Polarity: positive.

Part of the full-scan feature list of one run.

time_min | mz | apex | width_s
3.70 | 401.158 | 5.6e1 | 4
3.71 | 243.047 | 5.1e1 | 3
3.72 | 158.001 | 1.3e1 | 10
3.75 | 128.954 | 4.7e1 | 7
3.75 | 667.834 | 2.2e1 | 5
3.75 | 110.017 | 1.3e1 | 3
3.79 | 1184.260 | 2.6e1 | 3
3.80 | 597.144 | 6.8e1 | 7
3.80 | 680.064 | 6.5e1 | 3
3.80 | 681.072 | 4.7e1 | 5
3.80 | 582.683 | 3.0e1 | 4
3.80 | 1794.359 | 2.6e1 | 2
3.81 | 607.598 | 6.5e1 | 3
3.81 | 609.109 | 4.2e1 | 5
3.81 | 1183.272 | 4.2e1 | 3
3.81 | 619.106 | 2.5e1 | 5
3.81 | 637.051 | 1.2e1 | 4
3.81 | 675.092 | 2.8e1 | 4
3.81 | 924.645 | 1.5e1 | 5
3.84 | 128.952 | 4.4e1 | 9
3.85 | 473.244 | 1.8e1 | 3
3.86 | 635.062 | 5.3e1 | 7
3.86 | 130.970 | 5.1e1 | 5
3.87 | 225.143 | 1.5e1 | 3
3.88 | 600.098 | 3.7e1 | 3
3.88 | 1199.204 | 3.4e1 | 3
3.88 | 186.959 | 2.9e1 | 6
3.88 | 599.607 | 2.2e1 | 5
3.89 | 587.138 | 6.3e1 | 4
3.89 | 330.552 | 2.1e1 | 4
3.92 | 385.130 | 3.1e1 | 3
3.92 | 328.030 | 2.5e1 | 2
3.92 | 112.015 | 1.3e1 | 7
3.92 | 627.157 | 4.7e1 | 3
3.92 | 667.090 | 2.9e1 | 4
3.93 | 1275.222 | 7.3e1 | 3
3.93 | 545.033 | 2.9e1 | 4
3.93 | 758.193 | 1.3e1 | 3
3.93 | 448.114 | 1.2e1 | 5
3.94 | 662.061 | 2.0e1 | 2
3.95 | 447.093 | 2.2e1 | 4
3.96 | 169.974 | 1.2e1 | 4
3.97 | 640.281 | 3.0e1 | 4
3.97 | 130.967 | 5.3e1 | 8
3.99 | 141.958 | 4.3e1 | 9
3.99 | 177.051 | 1.4e1 | 4
4.00 | 582.148 | 4.4e1 | 4
4.01 | 110.018 | 1.2e1 | 5
4.02 | 209.158 | 6.7e1 | 3
4.02 | 111.019 | 3.2e1 | 22
4.03 | 186.959 | 4.4e1 | 7
4.03 | 411.192 | 2.8e1 | 4
4.03 | 652.803 | 6.6e1 | 3
4.03 | 442.121 | 4.4e1 | 3
4.03 | 155.068 | 1.6e1 | 4
4.03 | 143.959 | 1.3e1 | 3
4.05 | 664.082 | 4.9e1 | 4
4.06 | 619.077 | 5.9e1 | 3
4.06 | 591.603 | 4.1e1 | 2
4.06 | 659.097 | 2.0e1 | 3
4.07 | 1151.279 | 5.4e1 | 3
4.07 | 1520.265 | 3.7e1 | 2
4.07 | 603.110 | 2.9e1 | 4
4.07 | 1748.357 | 2.5e1 | 3
4.07 | 597.158 | 1.2e1 | 5
4.08 | 1294.194 | 7.0e1 | 2
4.08 | 1296.209 | 3.6e1 | 3
4.08 | 925.194 | 3.7e1 | 2
4.08 | 478.558 | 2.7e1 | 3
4.09 | 1407.166 | 4.7e1 | 2
4.09 | 436.013 | 4.6e1 | 3
4.09 | 727.203 | 4.3e1 | 5
4.09 | 699.112 | 3.5e1 | 2
4.09 | 481.971 | 3.3e1 | 3
4.10 | 1068.108 | 5.3e1 | 4
4.11 | 322.182 | 3.0e1 | 3
4.15 | 610.268 | 3.7e1 | 6
4.15 | 1152.285 | 2.2e1 | 3
4.15 | 529.123 | 1.2e1 | 5
4.16 | 1129.284 | 5.0e1 | 3
4.16 | 591.613 | 2.4e1 | 5
4.16 | 618.565 | 1.6e1 | 2
4.16 | 565.368 | 1.5e1 | 4
4.16 | 660.090 | 1.2e1 | 5
4.17 | 1183.218 | 5.0e1 | 4
4.17 | 603.106 | 3.7e1 | 2
4.17 | 330.550 | 3.4e1 | 3
4.17 | 659.096 | 2.2e1 | 4
4.17 | 900.635 | 1.6e1 | 3
4.17 | 159.962 | 1.2e1 | 4
4.18 | 588.139 | 3.0e1 | 3
4.20 | 115.965 | 1.7e1 | 7
4.22 | 593.145 | 1.8e1 | 5
4.24 | 610.253 | 3.5e1 | 4
4.24 | 112.016 | 1.6e1 | 11
4.24 | 169.974 | 1.3e1 | 5
4.28 | 633.118 | 3.1e1 | 3
4.28 | 449.102 | 2.7e1 | 3
4.28 | 325.037 | 1.7e1 | 3
4.28 | 581.161 | 1.2e1 | 6
4.30 | 552.308 | 4.9e1 | 2
4.30 | 648.577 | 2.1e1 | 4
4.30 | 536.224 | 3.7e1 | 2
4.34 | 128.952 | 5.8e1 | 33
4.35 | 112.961 | 1.3e1 | 4
4.35 | 145.931 | 1.2e1 | 6
4.35 | 741.206 | 3.4e1 | 4
4.35 | 611.165 | 3.1e1 | 6
4.35 | 535.139 | 2.3e1 | 4
4.35 | 110.018 | 1.5e1 | 7
4.35 | 112.014 | 1.5e1 | 5
4.36 | 186.957 | 3.7e1 | 19
4.36 | 115.967 | 1.3e1 | 3
4.36 | 110.016 | 1.2e1 | 5
4.39 | 566.164 | 5.8e1 | 4
4.39 | 811.117 | 5.6e1 | 3
4.39 | 105.035 | 5.1e1 | 3
4.39 | 812.109 | 3.9e1 | 4
4.39 | 406.054 | 3.3e1 | 3
4.39 | 407.052 | 1.6e1 | 4
4.40 | 779.175 | 5.7e1 | 5
4.40 | 577.173 | 2.0e1 | 2
4.41 | 773.206 | 1.8e1 | 3
4.41 | 664.083 | 3.3e1 | 4
4.41 | 663.117 | 2.0e1 | 3
4.41 | 1597.336 | 1.4e1 | 3
4.41 | 449.113 | 1.2e1 | 4
4.42 | 801.184 | 5.6e1 | 5
4.42 | 840.121 | 5.3e1 | 4
4.42 | 835.179 | 1.4e1 | 2
4.43 | 809.190 | 5.5e1 | 2
4.43 | 820.204 | 3.9e1 | 3
4.43 | 785.198 | 3.4e1 | 4
4.43 | 665.086 | 2.6e1 | 6
4.44 | 1302.252 | 3.1e1 | 3
4.46 | 596.176 | 3.6e1 | 3
4.47 | 339.076 | 2.2e1 | 5
4.47 | 577.140 | 2.1e1 | 5
4.47 | 612.159 | 1.6e1 | 5
4.48 | 186.955 | 3.9e1 | 4
4.48 | 737.080 | 3.9e1 | 3
4.49 | 496.210 | 3.4e1 | 3
4.49 | 111.981 | 1.9e1 | 5
4.50 | 112.956 | 1.2e1 | 11
4.52 | 596.162 | 5.6e1 | 6
4.52 | 514.903 | 1.5e1 | 4
4.52 | 566.152 | 1.2e1 | 5
4.53 | 653.130 | 6.0e1 | 4
4.53 | 715.126 | 5.3e1 | 3
4.53 | 682.134 | 3.4e1 | 4
4.53 | 597.175 | 2.0e1 | 3
4.55 | 593.156 | 3.6e1 | 7
4.56 | 112.014 | 1.8e1 | 15
4.57 | 611.155 | 2.8e1 | 3
4.57 | 130.965 | 6.0e1 | 5
4.58 | 758.204 | 4.2e1 | 4
4.60 | 145.926 | 1.7e1 | 6
4.62 | 115.963 | 1.5e1 | 11
4.63 | 141.958 | 4.6e1 | 24
4.63 | 378.098 | 2.3e1 | 2
4.63 | 683.146 | 1.7e1 | 2
4.64 | 112.956 | 1.7e1 | 16
4.65 | 137.059 | 2.7e1 | 3
4.68 | 609.178 | 3.3e1 | 8
4.68 | 110.017 | 1.7e1 | 2
4.68 | 316.059 | 1.3e1 | 5
4.68 | 591.171 | 1.3e1 | 2
4.69 | 540.240 | 3.8e1 | 3
4.69 | 165.056 | 2.1e1 | 4
4.69 | 287.120 | 1.2e1 | 3
4.72 | 111.984 | 2.2e1 | 3
4.73 | 578.171 | 1.9e1 | 3
4.74 | 448.111 | 1.9e1 | 3
4.74 | 112.018 | 1.7e1 | 6
4.75 | 595.168 | 6.0e1 | 6
4.76 | 128.951 | 5.3e1 | 14
4.76 | 577.156 | 4.3e1 | 8
4.76 | 154.998 | 1.3e1 | 6
4.77 | 159.963 | 1.2e1 | 4
4.78 | 114.972 | 1.2e1 | 10
4.79 | 115.965 | 2.2e1 | 3
4.79 | 169.980 | 1.4e1 | 4
4.80 | 100.510 | 1.5e1 | 4
4.82 | 595.157 | 5.4e1 | 6
4.83 | 207.062 | 2.7e1 | 3
4.85 | 855.135 | 6.6e1 | 4
4.85 | 828.165 | 2.6e1 | 3
4.85 | 744.199 | 7.5e1 | 3
4.85 | 833.203 | 3.0e1 | 3
4.85 | 799.169 | 2.3e1 | 5
4.85 | 805.950 | 2.1e1 | 4
4.85 | 195.062 | 2.0e1 | 4
4.86 | 428.068 | 3.3e1 | 2
4.86 | 763.190 | 2.9e1 | 4
4.86 | 800.180 | 2.8e1 | 4
4.86 | 1541.399 | 2.2e1 | 4
4.86 | 209.150 | 1.9e1 | 4
4.87 | 814.173 | 1.6e1 | 4
4.87 | 814.691 | 1.3e1 | 3
4.87 | 829.135 | 1.2e1 | 4
